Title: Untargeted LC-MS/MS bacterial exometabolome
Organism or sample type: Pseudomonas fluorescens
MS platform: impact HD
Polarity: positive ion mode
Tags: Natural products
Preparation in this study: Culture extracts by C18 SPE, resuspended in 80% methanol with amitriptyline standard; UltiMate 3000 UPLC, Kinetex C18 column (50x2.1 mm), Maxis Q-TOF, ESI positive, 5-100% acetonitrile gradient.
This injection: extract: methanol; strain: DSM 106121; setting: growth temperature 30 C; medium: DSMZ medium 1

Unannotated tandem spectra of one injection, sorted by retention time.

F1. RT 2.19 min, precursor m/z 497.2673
(70.014;10.5)
(127.048;53.3)
(129.064;6.1)
(155.048;100.0)
(156.051;8.3)
(169.103;10.3)
(187.079;50.7)
(226.132;7.7)
(236.118;10.5)
(244.108;34.3)
(254.130;10.9)
(311.156;12.5)
(319.108;5.9)
(497.268;14.7)

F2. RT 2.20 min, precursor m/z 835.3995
(127.048;5.4)
(155.048;6.4)
(268.112;3.9)
(286.122;3.8)
(325.137;5.5)
(414.190;4.8)
(422.194;8.6)
(511.247;22.7)
(512.250;7.0)
(553.257;3.5)
(592.271;4.6)
(681.323;8.1)
(778.377;5.0)
(835.401;100.0)

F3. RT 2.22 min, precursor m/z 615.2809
(129.065;11.7)
(150.024;9.4)
(181.068;4.8)
(209.067;7.4)
(222.100;5.1)
(240.113;14.2)
(247.090;100.0)
(248.093;13.5)
(249.088;4.3)
(286.122;4.0)
(351.154;11.5)
(369.166;19.5)
(466.224;4.5)
(615.281;30.4)

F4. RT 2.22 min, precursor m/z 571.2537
(70.014;13.3)
(127.048;100.0)
(155.048;99.2)
(171.046;19.6)
(189.059;15.7)
(247.090;55.9)
(268.111;26.7)
(286.122;38.9)
(325.136;18.4)
(417.173;38.9)
(456.202;16.2)
(514.230;29.3)
(569.293;22.6)
(571.254;45.2)

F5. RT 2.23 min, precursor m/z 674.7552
(244.108;73.7)
(322.100;41.3)
(407.194;25.9)
(417.180;43.2)
(435.192;70.4)
(558.207;20.2)
(602.235;22.4)
(643.736;28.9)
(644.238;22.0)
(652.742;34.2)
(653.245;24.4)
(665.752;30.9)
(666.251;22.2)
(674.756;100.0)

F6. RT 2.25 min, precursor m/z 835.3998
(127.048;5.2)
(155.048;7.3)
(268.110;4.5)
(286.123;3.1)
(325.136;5.3)
(414.190;4.0)
(422.196;8.8)
(511.247;27.0)
(512.250;6.5)
(592.271;4.6)
(681.322;8.3)
(682.325;2.7)
(778.378;4.9)
(835.400;100.0)

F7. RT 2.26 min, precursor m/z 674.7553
(244.108;79.7)
(322.100;47.3)
(407.194;24.5)
(417.179;27.8)
(435.191;62.1)
(558.207;20.1)
(602.236;25.5)
(643.736;28.3)
(644.237;20.1)
(652.742;32.7)
(653.245;24.6)
(665.751;31.2)
(666.251;25.2)
(674.756;100.0)

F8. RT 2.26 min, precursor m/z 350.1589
(70.014;96.8)
(84.034;17.8)
(110.029;49.5)
(120.042;88.9)
(129.064;32.9)
(157.065;100.0)
(166.055;55.1)
(167.057;16.4)
(185.066;24.3)
(203.076;41.4)
(207.089;16.2)
(235.081;15.6)
(253.098;35.6)
(329.066;25.0)

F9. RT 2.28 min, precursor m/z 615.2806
(70.014;5.1)
(129.065;13.5)
(150.024;9.6)
(181.068;4.8)
(209.067;7.5)
(222.100;5.9)
(240.112;15.2)
(247.090;100.0)
(248.093;12.4)
(249.088;4.3)
(286.122;4.7)
(351.154;11.9)
(369.166;17.7)
(615.281;29.2)

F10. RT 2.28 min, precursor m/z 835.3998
(127.048;6.2)
(155.048;9.1)
(250.097;3.0)
(268.111;4.4)
(286.123;4.7)
(325.137;6.1)
(414.189;4.6)
(422.196;8.9)
(511.248;29.4)
(512.251;7.8)
(592.273;5.0)
(681.322;8.4)
(778.378;5.8)
(835.400;100.0)

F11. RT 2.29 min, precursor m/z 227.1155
(67.997;15.0)
(70.015;6.8)
(86.013;49.4)
(86.049;41.4)
(114.014;44.4)
(114.051;15.0)
(125.032;7.6)
(136.076;39.2)
(143.045;7.5)
(153.106;27.5)
(170.038;100.0)
(171.044;11.2)
(199.117;45.1)
(227.115;80.7)

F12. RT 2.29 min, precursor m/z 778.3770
(127.048;9.4)
(155.048;13.0)
(268.110;6.9)
(286.123;4.9)
(325.137;7.7)
(357.166;6.8)
(422.195;14.1)
(454.223;39.7)
(455.226;9.1)
(592.270;6.9)
(624.298;12.1)
(720.367;3.7)
(721.357;6.1)
(778.377;100.0)

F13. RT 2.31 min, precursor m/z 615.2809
(70.014;5.5)
(129.064;14.3)
(150.024;9.9)
(181.068;4.7)
(209.067;7.7)
(222.100;5.3)
(240.112;14.3)
(247.090;100.0)
(248.093;12.7)
(249.088;4.7)
(286.123;5.0)
(351.155;10.6)
(369.166;18.9)
(615.282;27.6)

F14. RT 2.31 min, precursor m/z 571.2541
(70.014;17.4)
(127.048;100.0)
(155.048;98.3)
(171.046;18.7)
(189.059;17.8)
(247.090;54.4)
(268.111;25.5)
(286.086;19.5)
(286.122;27.8)
(325.137;18.4)
(417.172;33.5)
(514.229;24.8)
(569.297;31.3)
(571.255;43.0)

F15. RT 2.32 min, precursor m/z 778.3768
(127.048;12.4)
(155.048;17.7)
(268.111;7.4)
(286.123;9.4)
(325.137;8.3)
(357.164;7.0)
(422.195;16.4)
(454.224;40.6)
(455.226;10.2)
(511.247;5.9)
(592.275;6.3)
(624.299;11.7)
(721.358;9.4)
(778.377;100.0)

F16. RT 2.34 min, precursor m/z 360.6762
(70.014;14.6)
(84.033;18.2)
(110.030;100.0)
(116.030;65.6)
(129.064;79.8)
(156.044;15.6)
(166.030;16.2)
(176.089;19.3)
(226.095;16.6)
(235.097;15.2)
(251.130;15.5)
(253.109;12.1)
(289.142;16.2)
(355.150;14.8)

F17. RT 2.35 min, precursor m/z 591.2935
(110.030;24.9)
(157.065;11.6)
(185.064;23.4)
(223.132;40.9)
(235.070;24.7)
(251.130;26.0)
(332.132;100.0)
(333.135;16.2)
(361.187;13.2)
(376.181;11.0)
(411.719;13.2)
(424.710;31.2)
(425.212;13.5)
(591.294;82.9)

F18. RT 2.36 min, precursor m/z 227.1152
(67.998;11.6)
(86.013;61.6)
(86.049;10.3)
(114.014;34.9)
(114.051;34.8)
(125.032;37.0)
(136.076;33.6)
(143.046;10.3)
(153.105;14.2)
(154.089;9.5)
(170.038;35.3)
(181.069;16.4)
(199.118;29.8)
(227.116;100.0)

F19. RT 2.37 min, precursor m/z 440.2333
(70.014;18.7)
(127.048;72.1)
(155.048;96.0)
(171.046;19.4)
(183.120;27.4)
(184.079;18.0)
(196.034;14.1)
(211.119;22.2)
(212.078;100.0)
(213.063;22.4)
(230.090;24.2)
(310.124;14.2)
(325.172;24.0)
(327.153;60.5)

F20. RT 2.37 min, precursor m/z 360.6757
(70.014;17.3)
(83.997;14.1)
(84.034;20.1)
(110.030;100.0)
(116.030;64.5)
(129.064;79.6)
(156.044;19.3)
(166.029;12.5)
(176.089;22.4)
(226.096;15.8)
(235.097;15.3)
(251.129;15.4)
(253.109;11.3)
(289.142;14.6)

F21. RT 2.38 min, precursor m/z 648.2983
(101.028;13.8)
(114.015;16.5)
(131.044;100.0)
(145.026;18.2)
(155.048;10.8)
(189.059;10.2)
(218.089;63.9)
(257.104;36.4)
(275.116;46.3)
(403.182;10.3)
(438.193;15.3)
(539.741;12.3)
(646.315;12.1)
(646.335;12.3)

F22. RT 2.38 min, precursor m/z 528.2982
(70.014;20.3)
(127.048;22.5)
(155.048;26.6)
(171.083;12.3)
(183.120;99.7)
(184.124;12.4)
(199.081;16.2)
(211.119;66.5)
(215.114;11.6)
(217.094;100.0)
(218.097;11.8)
(312.177;46.5)
(318.151;37.2)
(528.297;12.9)

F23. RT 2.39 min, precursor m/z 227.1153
(67.998;15.7)
(71.994;11.5)
(86.013;79.4)
(86.049;21.9)
(114.014;32.7)
(114.050;36.6)
(125.032;38.8)
(136.075;39.6)
(153.105;25.2)
(170.038;44.4)
(181.068;15.8)
(181.105;11.8)
(199.117;34.1)
(227.116;100.0)

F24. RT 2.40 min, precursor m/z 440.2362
(70.014;14.1)
(127.048;41.3)
(155.048;59.4)
(171.046;15.2)
(183.120;23.9)
(184.079;17.0)
(196.034;13.0)
(211.119;22.5)
(212.078;100.0)
(213.063;24.9)
(230.091;27.2)
(310.125;12.1)
(325.173;20.4)
(327.152;62.4)

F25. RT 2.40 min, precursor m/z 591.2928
(70.014;13.3)
(110.030;28.0)
(157.064;12.6)
(185.063;24.2)
(223.131;42.3)
(235.070;25.0)
(251.130;24.4)
(332.132;100.0)
(333.135;15.3)
(361.186;12.9)
(376.180;11.0)
(424.710;28.3)
(425.210;12.4)
(591.293;59.0)

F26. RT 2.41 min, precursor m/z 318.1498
(70.014;30.2)
(84.034;20.1)
(120.041;19.4)
(125.032;14.3)
(129.064;21.2)
(147.078;26.9)
(153.069;14.8)
(181.068;14.2)
(217.109;16.1)
(227.094;45.8)
(244.144;66.8)
(255.092;32.8)
(300.155;100.0)
(301.157;19.9)

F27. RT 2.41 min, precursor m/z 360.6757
(70.014;31.3)
(83.997;17.3)
(84.033;29.2)
(86.049;17.6)
(110.030;87.3)
(116.030;64.8)
(127.049;15.9)
(129.064;100.0)
(155.048;19.3)
(156.044;22.4)
(226.095;22.1)
(235.098;16.4)
(251.130;17.0)
(253.109;16.0)

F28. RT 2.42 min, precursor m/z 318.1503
(70.014;26.4)
(84.033;21.3)
(120.041;21.5)
(125.033;14.2)
(129.064;21.1)
(130.048;14.7)
(147.078;28.5)
(153.068;16.9)
(217.109;15.6)
(227.094;42.9)
(244.144;66.5)
(255.092;27.7)
(300.154;100.0)
(301.156;20.2)

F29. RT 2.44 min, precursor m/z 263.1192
(70.014;7.2)
(103.011;12.4)
(116.030;25.6)
(120.041;100.0)
(121.044;9.5)

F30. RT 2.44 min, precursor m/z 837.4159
(127.049;11.8)
(155.048;21.0)
(215.114;14.7)
(227.116;10.3)
(286.123;27.0)
(415.246;10.4)
(456.238;10.0)
(527.244;11.0)
(552.276;12.4)
(584.267;12.9)
(610.320;100.0)
(611.321;30.8)
(612.325;8.1)
(837.416;85.9)

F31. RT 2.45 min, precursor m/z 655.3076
(155.048;15.5)
(157.064;29.0)
(185.064;26.7)
(215.114;100.0)
(216.117;13.5)
(227.116;18.9)
(244.108;15.4)
(411.180;24.1)
(427.211;30.0)
(472.235;17.9)
(524.268;24.4)
(569.291;17.3)
(652.351;25.2)
(653.343;13.0)

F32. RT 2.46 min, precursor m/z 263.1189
(70.014;7.5)
(103.011;12.4)
(116.030;22.9)
(120.041;100.0)
(121.045;7.6)

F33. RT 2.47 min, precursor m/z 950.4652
(155.047;5.6)
(244.109;5.9)
(268.109;6.0)
(511.249;6.9)
(521.269;9.5)
(527.245;29.1)
(528.243;5.5)
(610.320;17.7)
(697.318;9.4)
(794.371;53.1)
(795.376;23.1)
(851.394;7.4)
(947.447;5.7)
(950.467;100.0)

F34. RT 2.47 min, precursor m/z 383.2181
(70.014;35.5)
(86.050;4.4)
(110.030;7.0)
(120.041;4.5)
(127.049;66.0)
(129.065;6.7)
(155.048;71.1)
(156.050;6.1)
(183.120;10.4)
(229.132;100.0)
(230.134;11.3)
(244.144;8.8)
(286.159;28.1)
(383.219;8.1)

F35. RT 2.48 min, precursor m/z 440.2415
(70.014;29.3)
(110.030;25.1)
(120.041;19.8)
(127.048;51.9)
(129.064;27.3)
(136.039;19.9)
(155.048;100.0)
(156.047;14.4)
(171.046;15.1)
(183.120;37.9)
(211.118;14.2)
(240.149;14.4)
(279.116;14.8)
(286.160;20.7)

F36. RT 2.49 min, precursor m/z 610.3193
(70.014;16.2)
(127.048;100.0)
(155.048;95.8)
(171.046;13.8)
(183.121;20.4)
(211.119;14.2)
(268.110;26.6)
(286.159;47.3)
(325.136;20.6)
(353.207;15.3)
(456.240;49.6)
(535.285;21.8)
(553.296;33.0)
(610.320;90.4)

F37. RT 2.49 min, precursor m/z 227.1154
(70.014;4.0)
(86.013;3.5)
(86.049;3.9)
(125.032;47.1)
(153.069;10.8)
(153.105;6.0)
(181.068;100.0)
(182.071;4.7)
(183.063;3.2)

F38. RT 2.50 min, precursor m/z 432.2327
(70.014;30.9)
(86.050;17.6)
(127.048;80.2)
(129.065;21.9)
(147.042;16.0)
(155.048;100.0)
(159.059;26.2)
(169.103;18.2)
(170.029;22.6)
(183.121;39.1)
(197.101;17.0)
(211.119;25.3)
(244.107;65.5)
(316.172;20.4)

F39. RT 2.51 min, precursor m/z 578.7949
(70.013;9.6)
(86.049;11.5)
(129.064;14.4)
(155.049;14.8)
(156.045;12.3)
(217.094;100.0)
(218.099;13.3)
(226.095;10.9)
(244.108;11.1)
(245.108;9.6)
(428.209;11.0)
(429.208;10.1)
(576.283;15.8)
(578.795;27.8)

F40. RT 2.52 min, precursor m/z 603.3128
(70.014;4.9)
(136.039;9.4)
(147.042;14.8)
(169.103;12.5)
(197.102;19.4)
(227.080;4.8)
(233.106;6.7)
(244.108;100.0)
(245.111;13.1)
(261.104;6.3)
(360.180;5.0)
(407.184;9.8)
(504.242;6.3)
(603.313;23.8)

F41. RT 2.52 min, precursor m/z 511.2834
(70.014;8.5)
(127.048;58.5)
(155.048;100.0)
(156.051;8.9)
(183.120;9.3)
(187.080;50.1)
(188.083;5.0)
(240.149;8.3)
(244.108;40.2)
(245.111;5.4)
(250.135;10.8)
(268.147;9.3)
(325.173;14.2)
(511.284;16.5)

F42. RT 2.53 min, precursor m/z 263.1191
(70.014;8.2)
(103.011;10.6)
(116.030;20.0)
(120.041;100.0)
(121.045;7.7)
(170.039;3.5)

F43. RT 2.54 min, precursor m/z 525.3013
(70.014;15.9)
(127.048;9.2)
(129.064;11.5)
(155.048;20.7)
(169.103;15.0)
(183.120;19.7)
(211.119;13.3)
(217.094;100.0)
(218.097;10.9)
(254.129;11.2)
(272.142;9.3)
(314.156;95.6)
(315.159;15.3)
(329.169;8.2)

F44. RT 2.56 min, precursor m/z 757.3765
(157.065;56.0)
(185.064;50.3)
(227.080;18.9)
(282.127;15.8)
(340.173;12.4)
(411.179;52.3)
(496.275;16.5)
(524.269;45.6)
(525.271;14.7)
(573.287;20.4)
(638.314;12.6)
(670.342;27.0)
(671.342;12.8)
(757.378;100.0)

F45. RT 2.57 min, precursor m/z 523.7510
(70.014;5.7)
(110.029;6.9)
(120.041;10.5)
(129.064;6.1)
(155.048;5.3)
(183.121;9.5)
(211.120;11.4)
(215.093;10.6)
(217.094;39.0)
(261.104;100.0)
(262.107;18.3)
(263.116;6.5)
(314.156;88.2)
(315.159;13.3)

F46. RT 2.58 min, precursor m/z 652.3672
(208.083;13.7)
(209.067;5.8)
(211.119;5.0)
(217.094;29.8)
(226.096;6.4)
(276.152;4.9)
(314.156;100.0)
(315.159;15.7)
(321.178;9.5)
(322.162;14.6)
(339.190;20.7)
(634.356;20.4)
(635.357;8.5)
(652.368;18.5)

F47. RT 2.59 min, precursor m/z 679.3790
(101.028;3.7)
(183.120;4.7)
(211.119;5.0)
(226.095;9.2)
(244.108;36.9)
(245.111;5.1)
(321.177;5.4)
(339.190;6.3)
(341.169;100.0)
(342.172;18.6)
(436.249;7.2)
(451.224;4.1)
(566.291;3.8)
(679.380;39.5)

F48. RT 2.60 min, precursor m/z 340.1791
(70.014;53.8)
(86.049;33.1)
(115.045;24.4)
(129.065;24.2)
(130.012;36.2)
(147.042;37.1)
(183.120;35.2)
(195.086;24.6)
(198.096;24.9)
(211.119;31.5)
(226.095;100.0)
(227.081;30.1)
(244.109;49.4)
(321.178;25.0)

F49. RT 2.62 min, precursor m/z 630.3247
(147.042;15.6)
(169.102;9.2)
(197.101;20.6)
(211.119;11.7)
(217.094;29.6)
(244.108;100.0)
(245.110;15.2)
(312.177;21.5)
(318.151;16.4)
(391.188;10.7)
(411.252;25.8)
(627.371;20.2)
(628.373;9.6)
(630.326;31.3)

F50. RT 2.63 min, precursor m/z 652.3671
(208.082;11.7)
(209.067;5.3)
(211.119;4.9)
(217.094;26.6)
(226.095;7.0)
(314.156;100.0)
(315.159;16.8)
(321.177;8.7)
(322.163;12.0)
(339.190;21.0)
(427.248;5.0)
(634.357;20.3)
(635.358;8.5)
(652.368;20.9)

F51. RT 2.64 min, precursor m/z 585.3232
(70.014;14.1)
(101.027;13.3)
(169.103;16.4)
(183.121;13.8)
(197.101;25.2)
(198.097;28.3)
(226.095;100.0)
(227.098;12.5)
(325.173;22.6)
(339.189;28.6)
(355.149;19.4)
(472.235;31.6)
(486.251;47.1)
(585.323;63.0)

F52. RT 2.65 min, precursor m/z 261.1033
(86.013;20.5)
(91.009;3.8)
(103.011;10.0)
(114.014;19.8)
(120.041;100.0)
(121.045;8.9)
(131.011;4.6)
(169.030;6.5)
(170.038;77.9)
(170.065;9.7)
(171.042;4.9)
(233.106;6.2)
(261.104;13.8)

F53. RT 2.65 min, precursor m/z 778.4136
(127.048;9.3)
(155.048;20.6)
(187.079;8.4)
(244.108;8.5)
(325.137;7.0)
(357.165;15.9)
(394.236;8.9)
(422.231;12.4)
(454.223;66.2)
(455.227;15.7)
(511.247;32.4)
(512.250;9.3)
(592.308;8.4)
(778.413;100.0)

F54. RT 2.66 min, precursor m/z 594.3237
(70.014;24.7)
(127.049;25.2)
(129.064;21.6)
(155.048;95.1)
(183.120;61.8)
(211.119;17.1)
(229.131;22.0)
(230.091;65.1)
(244.108;38.0)
(252.114;40.8)
(337.210;100.0)
(338.213;19.6)
(365.207;54.5)
(594.325;53.3)

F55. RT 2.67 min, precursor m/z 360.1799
(70.014;34.9)
(98.016;7.5)
(120.041;6.7)
(126.017;4.8)
(166.055;5.2)
(217.109;6.3)
(263.120;100.0)
(264.123;14.0)
(360.180;13.6)

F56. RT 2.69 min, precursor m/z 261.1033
(86.013;20.3)
(98.932;5.7)
(103.011;8.9)
(114.014;21.8)
(120.041;100.0)
(121.044;9.5)
(131.012;3.9)
(158.000;3.5)
(169.029;6.0)
(170.038;82.7)
(170.065;11.9)
(171.042;5.0)
(233.106;4.9)
(261.105;14.6)

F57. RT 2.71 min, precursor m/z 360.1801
(70.014;52.8)
(86.049;7.3)
(98.016;7.5)
(104.009;6.4)
(110.031;5.1)
(116.030;12.6)
(120.041;25.1)
(126.017;6.1)
(129.065;6.3)
(217.109;22.4)
(229.132;33.3)
(263.120;100.0)
(264.124;12.8)
(360.180;14.5)

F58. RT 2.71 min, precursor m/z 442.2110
(83.997;38.6)
(86.049;81.5)
(102.012;57.6)
(110.030;100.0)
(116.030;54.0)
(120.041;70.2)
(129.064;72.1)
(173.062;49.2)
(183.120;61.3)
(203.076;88.2)
(211.118;52.9)
(217.058;58.1)
(235.090;63.0)
(245.055;70.6)

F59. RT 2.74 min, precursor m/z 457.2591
(70.014;31.5)
(72.030;14.1)
(86.050;11.1)
(169.103;54.2)
(181.068;100.0)
(182.071;10.8)
(197.101;29.4)
(199.081;50.2)
(209.067;77.1)
(226.096;9.5)
(227.080;21.1)
(231.148;30.3)
(280.148;17.5)
(328.210;16.3)

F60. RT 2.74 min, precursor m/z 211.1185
(70.014;37.0)
(86.050;16.0)
(98.016;18.0)
(114.050;23.4)
(127.048;5.5)
(137.035;4.5)
(138.092;49.6)
(153.033;13.9)
(154.040;100.0)
(155.046;9.4)
(155.121;14.0)
(166.092;8.5)
(183.120;27.2)
(211.119;63.4)

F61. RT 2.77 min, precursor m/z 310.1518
(70.014;26.6)
(84.033;11.3)
(104.010;23.5)
(120.041;16.9)
(129.064;18.6)
(130.049;17.2)
(147.078;40.6)
(217.109;35.0)
(218.112;4.6)
(226.132;15.7)
(244.144;100.0)
(245.107;12.5)
(245.147;12.1)
(300.155;7.9)

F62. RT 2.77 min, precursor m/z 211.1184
(70.014;70.4)
(71.993;12.6)
(86.049;16.2)
(98.016;26.3)
(114.050;56.8)
(138.092;74.4)
(153.032;17.0)
(154.040;100.0)
(155.044;10.3)
(155.121;18.7)
(166.091;13.9)
(183.120;36.6)
(194.091;11.8)
(211.119;92.7)

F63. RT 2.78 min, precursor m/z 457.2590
(70.013;43.2)
(86.050;21.6)
(110.029;20.7)
(120.041;18.1)
(129.064;18.7)
(155.049;17.2)
(169.103;62.6)
(181.068;100.0)
(197.102;34.8)
(199.081;52.4)
(209.067;83.9)
(227.081;23.7)
(231.148;28.4)
(244.144;21.4)

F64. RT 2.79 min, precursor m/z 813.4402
(183.120;18.9)
(211.119;27.6)
(217.094;42.5)
(244.108;23.8)
(294.165;18.7)
(312.177;86.7)
(318.151;43.2)
(383.182;15.3)
(496.272;14.6)
(528.300;100.0)
(529.303;27.9)
(597.324;59.6)
(598.327;19.8)
(813.439;32.2)

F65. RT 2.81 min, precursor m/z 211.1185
(70.014;56.3)
(71.994;10.6)
(86.049;9.7)
(98.016;38.9)
(114.051;45.2)
(127.048;9.4)
(138.091;70.0)
(153.032;7.3)
(154.040;56.2)
(155.121;11.1)
(166.091;6.6)
(183.120;35.9)
(194.090;7.1)
(211.119;100.0)

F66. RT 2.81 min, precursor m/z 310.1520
(70.013;27.9)
(84.034;15.6)
(104.010;25.1)
(116.946;5.3)
(120.041;20.1)
(129.065;21.4)
(130.048;19.7)
(147.078;44.1)
(217.109;36.9)
(226.132;16.3)
(244.144;100.0)
(245.108;13.6)
(245.147;16.1)
(300.156;8.2)

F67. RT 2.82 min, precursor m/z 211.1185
(70.014;58.1)
(71.993;13.9)
(86.049;12.4)
(98.016;46.0)
(110.018;6.4)
(114.051;49.7)
(127.049;10.5)
(138.092;73.1)
(153.033;7.4)
(154.040;61.7)
(155.121;12.4)
(183.121;37.0)
(194.090;6.9)
(211.119;100.0)

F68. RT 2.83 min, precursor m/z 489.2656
(70.014;22.1)
(86.049;11.7)
(116.030;27.6)
(136.039;66.4)
(183.120;61.5)
(211.119;74.6)
(212.122;10.3)
(233.106;100.0)
(234.109;14.4)
(261.104;55.8)
(279.116;41.5)
(374.197;17.8)
(376.176;22.9)
(489.267;16.7)

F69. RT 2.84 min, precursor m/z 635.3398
(70.014;5.8)
(86.049;4.6)
(183.121;3.6)
(209.067;3.7)
(211.119;5.1)
(217.094;37.4)
(218.097;3.7)
(294.165;3.5)
(296.144;6.6)
(314.156;100.0)
(315.159;17.2)
(391.224;5.6)
(419.221;5.4)
(427.248;5.0)

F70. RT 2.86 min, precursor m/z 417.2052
(70.014;12.9)
(86.049;3.6)
(116.030;12.5)
(120.041;16.3)
(127.048;100.0)
(128.051;7.7)
(155.048;94.2)
(156.051;7.7)
(211.119;6.3)
(217.110;6.5)
(263.120;4.3)
(274.137;4.1)
(302.134;5.9)

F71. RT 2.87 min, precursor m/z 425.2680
(70.014;23.3)
(86.049;15.2)
(98.016;7.2)
(116.030;25.2)
(169.103;96.7)
(170.106;9.5)
(183.120;70.8)
(184.123;8.8)
(197.102;59.0)
(211.119;100.0)
(212.123;13.3)
(215.115;17.1)
(310.198;15.8)
(312.176;10.8)

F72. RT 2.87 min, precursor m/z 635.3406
(70.014;7.0)
(86.049;6.2)
(183.120;3.9)
(195.085;4.0)
(209.067;3.9)
(211.119;5.9)
(217.094;35.4)
(294.166;4.1)
(296.145;6.9)
(314.156;100.0)
(315.158;15.4)
(391.225;4.8)
(419.221;4.6)
(427.248;4.1)

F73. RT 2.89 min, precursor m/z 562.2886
(70.014;7.0)
(104.010;11.5)
(130.049;5.9)
(141.030;3.1)
(157.064;3.3)
(175.078;11.8)
(185.063;19.9)
(203.076;13.5)
(229.132;100.0)
(230.135;13.2)
(316.119;4.8)
(360.184;8.6)

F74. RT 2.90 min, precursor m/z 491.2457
(70.014;27.6)
(120.041;56.3)
(183.084;16.7)
(199.081;75.2)
(217.109;37.8)
(227.079;84.2)
(228.082;11.5)
(229.095;56.2)
(245.106;40.6)
(247.108;18.3)
(344.169;100.0)
(345.172;19.0)
(374.161;13.4)
(491.246;23.4)

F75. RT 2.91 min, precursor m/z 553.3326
(70.014;8.9)
(183.121;13.9)
(184.079;9.5)
(195.049;7.3)
(211.119;15.9)
(212.078;41.5)
(229.132;100.0)
(230.135;12.9)
(309.131;16.2)
(325.173;21.4)
(326.160;8.7)
(343.185;13.0)
(440.244;21.8)
(553.333;28.9)

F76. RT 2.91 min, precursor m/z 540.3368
(70.014;9.6)
(86.049;9.5)
(126.017;9.5)
(183.121;44.4)
(195.086;6.7)
(211.119;45.4)
(212.122;5.9)
(233.127;6.7)
(308.182;14.7)
(330.189;30.6)
(331.192;5.7)
(427.248;100.0)
(428.252;23.4)
(540.338;9.4)

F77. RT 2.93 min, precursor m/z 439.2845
(70.014;15.9)
(86.049;10.3)
(98.016;8.7)
(126.016;9.4)
(183.121;22.9)
(195.085;4.1)
(211.119;16.4)
(229.132;100.0)
(230.135;13.3)
(326.194;80.1)
(327.197;14.3)

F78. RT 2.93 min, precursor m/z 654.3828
(86.049;4.4)
(183.121;9.5)
(195.085;3.4)
(200.113;12.9)
(211.119;12.5)
(228.111;5.6)
(229.132;4.6)
(308.182;9.3)
(314.157;4.2)
(325.173;3.6)
(330.189;19.0)
(427.248;100.0)
(428.251;23.3)
(429.253;4.0)

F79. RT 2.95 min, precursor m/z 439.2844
(70.014;15.6)
(86.049;10.2)
(98.016;8.2)
(126.017;9.2)
(183.121;21.9)
(195.086;4.5)
(211.119;14.3)
(229.132;100.0)
(230.135;13.0)
(326.194;77.7)
(327.197;14.6)

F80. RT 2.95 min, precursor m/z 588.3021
(70.014;14.3)
(166.055;31.7)
(169.103;89.8)
(170.106;10.1)
(181.068;15.9)
(197.102;71.3)
(209.067;23.3)
(263.120;100.0)
(264.123;17.6)
(326.158;60.6)
(327.161;11.1)
(374.161;9.6)
(392.172;10.6)
(588.303;20.9)

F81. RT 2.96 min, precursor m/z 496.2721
(70.014;33.9)
(86.049;11.6)
(120.042;13.5)
(155.049;10.2)
(183.048;14.0)
(183.121;100.0)
(184.124;11.7)
(197.102;8.6)
(211.119;20.4)
(238.096;13.4)
(266.095;87.5)
(267.097;11.9)
(351.190;74.7)
(352.194;15.5)

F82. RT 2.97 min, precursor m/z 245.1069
(70.014;14.0)
(98.016;21.6)
(103.011;7.1)
(120.041;78.0)
(121.044;6.5)
(153.032;11.5)
(154.040;100.0)
(155.043;6.7)
(172.082;12.9)
(217.110;7.3)
(245.108;9.6)

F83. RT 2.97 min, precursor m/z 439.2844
(70.014;15.4)
(86.050;9.6)
(98.016;7.5)
(126.017;8.5)
(183.120;20.0)
(195.086;3.9)
(211.119;15.1)
(229.132;100.0)
(230.135;12.7)
(326.194;72.1)
(327.197;13.8)

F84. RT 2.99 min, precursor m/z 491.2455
(70.014;17.7)
(86.050;7.6)
(120.041;33.9)
(155.049;9.6)
(199.081;25.4)
(217.110;17.5)
(227.079;29.2)
(229.095;21.8)
(245.107;100.0)
(246.110;17.7)
(247.109;8.1)
(344.169;33.0)
(345.172;6.4)
(491.246;9.6)

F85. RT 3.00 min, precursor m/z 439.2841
(70.014;20.0)
(86.049;12.2)
(98.016;8.1)
(126.017;9.4)
(183.120;31.6)
(184.124;3.6)
(195.085;4.6)
(211.119;22.8)
(229.132;100.0)
(230.135;14.6)
(326.194;71.3)
(327.197;12.2)

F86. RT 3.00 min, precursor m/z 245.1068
(70.014;13.3)
(98.016;21.0)
(103.011;7.9)
(120.041;77.9)
(121.045;5.7)
(126.040;3.3)
(153.032;11.2)
(154.040;100.0)
(155.044;7.3)
(172.081;14.1)
(217.109;8.0)
(245.108;9.8)

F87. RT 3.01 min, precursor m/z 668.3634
(70.014;8.9)
(167.050;7.8)
(183.120;10.2)
(184.080;11.6)
(201.097;11.3)
(211.119;10.4)
(212.078;51.8)
(229.132;100.0)
(230.135;11.8)
(244.107;7.7)
(343.185;9.4)
(440.244;43.0)
(441.246;10.1)
(556.296;10.7)

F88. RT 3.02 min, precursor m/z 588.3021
(70.014;12.4)
(169.103;9.4)
(199.081;33.2)
(217.109;33.1)
(227.079;50.0)
(229.095;22.0)
(245.106;16.3)
(247.108;12.8)
(326.157;8.4)
(344.169;100.0)
(345.172;18.3)
(477.191;7.1)
(491.246;9.5)
(588.302;10.9)

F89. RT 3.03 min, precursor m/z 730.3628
(70.014;9.4)
(129.065;6.1)
(147.078;9.7)
(217.109;23.1)
(226.132;14.6)
(244.144;99.4)
(245.107;5.5)
(245.148;14.4)
(340.120;20.3)
(391.225;5.7)
(459.200;5.3)
(488.283;14.9)
(489.286;4.3)
(730.363;100.0)

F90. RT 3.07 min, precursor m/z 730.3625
(70.014;9.9)
(129.065;8.2)
(147.078;9.4)
(217.109;24.6)
(226.132;11.8)
(244.144;100.0)
(245.106;6.7)
(245.147;12.9)
(340.120;21.0)
(391.224;6.1)
(413.232;4.8)
(459.201;4.9)
(488.283;12.4)
(730.363;97.6)

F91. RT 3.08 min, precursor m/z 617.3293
(86.049;12.0)
(120.041;17.2)
(127.048;28.7)
(155.048;71.1)
(183.120;73.6)
(211.119;57.6)
(217.109;11.9)
(284.121;21.2)
(302.133;16.8)
(316.172;100.0)
(317.175;14.9)
(399.193;11.9)
(540.004;16.4)
(617.332;12.4)
